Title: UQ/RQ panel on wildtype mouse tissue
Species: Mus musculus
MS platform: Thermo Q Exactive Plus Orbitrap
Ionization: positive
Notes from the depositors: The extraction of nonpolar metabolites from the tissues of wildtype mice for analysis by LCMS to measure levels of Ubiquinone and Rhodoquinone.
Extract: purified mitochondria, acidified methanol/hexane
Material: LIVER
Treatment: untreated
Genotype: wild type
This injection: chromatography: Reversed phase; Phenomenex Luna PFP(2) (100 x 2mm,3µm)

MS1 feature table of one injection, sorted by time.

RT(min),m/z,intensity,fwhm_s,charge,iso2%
5.14,780.7,4.0e4,6,1,-
5.14,770.7,1.8e4,4,-,-
5.14,831.7,1.4e4,11,-,-
5.15,971.7,9.9e4,11,-,-
5.15,902.7,7.4e4,12,-,-
5.15,765.5,6.9e4,3,-,-
5.15,987.7,6.3e4,5,1,-
5.15,636.6,5.5e4,2,-,-
5.15,827.7,5.0e4,7,1,-
5.15,836.7,4.1e4,13,-,-
5.15,703.5,4.0e4,9,-,-
5.15,934.8,4.0e4,3,-,-
5.15,688.6,3.4e4,5,1,-
5.15,617.5,2.7e4,14,-,-
5.15,682.6,2.6e4,6,-,-
5.15,832.7,2.5e4,6,1,-
5.15,754.7,2.3e4,10,-,-
5.15,757.7,1.7e4,14,-,-
5.15,653.6,1.7e4,6,-,-
5.15,802.7,1.4e4,6,-,-
5.15,743.6,1.3e4,12,-,-
5.16,880.8,9.6e4,7,-,-
5.16,611.6,8.9e4,4,-,-
5.16,853.7,8.3e4,7,1,-
5.16,879.8,6.8e4,5,-,-
5.16,929.8,6.0e4,34,-,-
5.16,668.6,5.7e4,7,1,-
5.16,860.7,4.0e4,34,-,-
5.16,613.6,3.9e4,7,-,-
5.16,755.7,2.3e4,13,1,-
5.16,846.7,1.9e4,2,-,-
5.16,942.2,1.9e4,5,-,-
5.16,777.6,1.8e4,20,-,-
5.16,722.7,1.7e4,14,-,-
5.16,752.7,1.3e4,8,-,-
5.16,804.7,1.3e4,15,-,-
5.17,641.6,2.3e4,7,-,-
5.17,734.7,2.2e4,5,-,-
5.17,696.6,2.1e4,5,-,-
5.18,888.8,9.9e4,9,-,-
5.18,618.6,4.7e4,2,-,-
5.18,676.7,1.9e4,3,-,-
5.18,809.7,1.7e4,10,-,-
5.18,711.6,1.5e4,6,-,-
5.18,685.6,1.4e4,6,-,-
5.19,834.7,3.6e4,9,-,-
5.19,824.7,2.4e4,7,-,-
5.19,647.5,2.1e4,4,-,-
5.20,619.6,9.5e4,2,-,-
5.20,861.7,2.2e4,8,-,-
5.20,684.6,1.8e4,4,-,-
5.21,708.7,1.8e4,9,-,-
5.21,849.8,1.5e4,10,-,-
5.22,932.8,9.7e4,11,1,-
5.22,662.6,6.6e4,7,1,-
5.22,782.7,1.9e4,23,-,-
5.22,971.3,1.5e4,6,-,-
5.22,847.7,1.3e4,4,-,-
5.23,655.6,2.3e4,4,-,-
5.23,621.6,1.9e4,5,-,-
5.23,783.7,1.9e4,11,-,-
5.24,768.7,6.0e4,5,-,-
5.24,934.8,5.7e4,7,-,-
5.24,773.6,5.6e4,4,1,-
5.24,799.6,4.8e4,9,1,-
5.24,848.8,2.5e4,18,-,-
5.24,900.8,2.5e4,17,-,-
5.24,696.6,2.2e4,7,-,-
5.24,778.7,2.0e4,12,1,-
5.24,804.6,1.5e4,17,-,-
5.25,947.7,8.1e4,7,1,-
5.25,881.8,6.0e4,10,-,-
5.25,789.6,2.5e4,4,-,-
5.25,838.7,2.3e4,7,-,-
5.25,770.7,1.4e4,9,-,-
5.27,963.7,8.4e4,6,1,-
5.27,910.7,4.9e4,4,-,-
5.27,729.5,3.2e4,6,-,-
5.27,739.5,2.6e4,6,-,-
5.27,728.5,2.5e4,5,-,-
5.27,786.7,2.3e4,4,-,-
5.27,700.5,1.4e4,12,-,-
5.28,933.8,3.7e4,2,-,-
5.28,678.7,3.7e4,10,1,-
5.28,731.5,2.9e4,9,-,-
5.28,713.6,2.7e4,10,1,-
5.28,738.5,2.5e4,11,-,-
5.28,702.7,2.0e4,5,1,-
5.28,674.6,1.6e4,4,1,-
5.28,661.6,1.3e4,7,-,-
5.29,632.6,2.8e4,3,-,-
5.29,734.7,2.2e4,9,-,-
5.29,771.7,2.0e4,11,-,-
5.29,846.7,2.0e4,11,1,-
5.29,776.6,1.7e4,68,-,-
5.29,849.3,1.4e4,2,-,-
5.29,850.3,1.4e4,4,-,-
5.29,654.6,1.3e4,4,-,-
5.30,655.6,5.4e4,6,1,18
5.30,755.7,2.1e4,8,1,-
